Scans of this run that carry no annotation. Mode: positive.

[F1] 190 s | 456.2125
120.0791	34
170.0941	151
171.1003	34
184.1116	137
212.1069	174
213.1069	44
294.1596	999
295.1575	218
456.2124	46

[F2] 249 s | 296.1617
81.0567	85
96.0787	168
110.0586	310
124.0736	999
125.0807	311
136.0726	227
162.0898	89
164.0679	463
179.0992	67
180.1042	207
211.1214	397
212.1269	160
225.1370	220
269.1286	168
270.1333	80
271.1436	157
283.1428	162
284.1483	67
285.1589	602
286.1607	80

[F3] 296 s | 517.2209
142.9370	999
160.9446	46
162.1118	570
395.2551	108
397.2743	48
419.2556	46
457.1983	59
515.3177	52
517.2191	235

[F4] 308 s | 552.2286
357.2790	83
395.2253	473
396.2264	132
413.2350	940
414.2411	197
431.2457	332
432.2549	85
449.2566	111
450.2562	49
493.1948	572
494.1952	238
511.2014	999
512.2032	207
513.1974	75
527.2028	58
529.2138	918
530.2151	262
531.2147	81
532.2183	46
547.2224	142
548.2231	49

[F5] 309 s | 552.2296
133.0833	79
135.1149	51
247.1689	51
319.1567	63
331.0485	54
335.0520	52
337.1683	60
349.0595	60
357.2760	89
395.2249	510
396.2263	141
413.2359	999
414.2390	359
417.1247	63
431.2460	281
432.2500	81
449.2574	114
493.1926	976
494.1933	221
495.1970	98
511.2028	746
512.2079	250
513.2048	64
529.2136	890
530.2195	358
531.2175	90
547.2219	260
548.2250	82

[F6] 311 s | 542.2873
89.0589	51
162.1108	999
163.1128	124
381.1844	69
447.2448	45
465.2585	78
483.2160	163

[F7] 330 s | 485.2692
162.1113	999
163.1137	83
324.1640	60
413.3080	71
426.1929	190
427.3268	44
471.3047	72

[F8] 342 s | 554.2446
121.0995	91
135.1128	77
149.1292	52
173.1326	59
175.1445	71
189.1618	90
273.1917	59
315.1254	62
397.2390	75
415.2574	78
416.2579	53
431.2410	55
453.3344	98
471.3475	71
472.3500	63
495.2055	122
505.3027	61
513.2153	51
514.2341	48
551.3036	999
552.3062	399

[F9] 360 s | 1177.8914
339.2675	51
357.2783	999
358.2815	254
359.2843	31
375.2889	158
376.2923	43
767.5834	24
785.5941	119
786.5975	67

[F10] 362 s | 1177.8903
339.2669	48
357.2782	999
358.2815	251
359.2848	35
375.2889	152
376.2917	44
767.5835	22
785.5955	100
786.5979	60

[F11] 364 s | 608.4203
135.1135	57
147.1188	25
149.1281	43
161.1313	23
195.1341	49
201.1639	45
203.1771	26
215.1828	36
221.1537	30
247.1666	34
275.1985	29
301.2054	24
339.2680	65
357.2785	999
358.2815	243
359.2871	37
394.2650	26
403.2674	41
413.2391	64
421.2797	25
431.2465	295
432.2490	81
449.2563	477
450.2600	168
467.2655	196
468.2728	34

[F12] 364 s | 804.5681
357.2783	97
358.2814	31
413.2679	23
415.2816	999
416.2842	148
433.2916	117
608.4163	24
608.9233	31

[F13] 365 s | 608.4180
135.1144	36
195.1354	32
215.1764	40
221.1531	39
261.1853	41
275.1987	79
339.2566	44
357.2789	999
358.2799	179
394.2570	57
413.2343	77
431.2493	245
432.2467	81
449.2560	521
450.2626	135
467.2661	221
468.2732	44

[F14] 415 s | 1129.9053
149.1311	32
163.1468	26
177.1626	23
195.1370	33
209.1520	23
223.1676	26
245.2251	21
249.1839	31
263.1989	30
323.2729	47
341.2831	126
342.2867	34
359.2938	999
360.2971	264
361.3004	31

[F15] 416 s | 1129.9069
135.1158	20
149.1309	38
163.1467	28
169.1212	22
177.1625	24
195.1365	36
209.1524	26
223.1682	25
245.2248	26
249.1834	31
263.1990	31
323.2722	47
341.2830	127
342.2865	31
359.2937	999
360.2970	260
361.3004	32

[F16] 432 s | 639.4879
321.2086	161
322.2161	48
339.2198	875
340.2243	171
357.2305	999
358.2339	234
375.2401	345
376.2499	69
639.4878	224

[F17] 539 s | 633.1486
285.0074	74
356.0621	55
357.0653	114
633.1497	999

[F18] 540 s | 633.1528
301.0623	37
355.0686	32
633.1515	999

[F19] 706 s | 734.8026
90.9791	65
158.9631	337
226.9486	999
227.9499	52
294.9376	208
362.9225	110

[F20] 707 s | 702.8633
90.9765	106
158.9618	435
226.9496	999
233.0294	54
294.9358	117
317.8737	55
362.9249	81

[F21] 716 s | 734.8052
90.9747	95
158.9619	470
226.9501	999
227.9521	69
233.0237	54
294.9371	172
362.9256	56

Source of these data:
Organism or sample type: Homo sapiens
Instrument: impact
Treatment: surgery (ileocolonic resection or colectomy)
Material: feces
Clinical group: Crohn's disease
Dataset: SEED Grants - IBD Fecal
Accession: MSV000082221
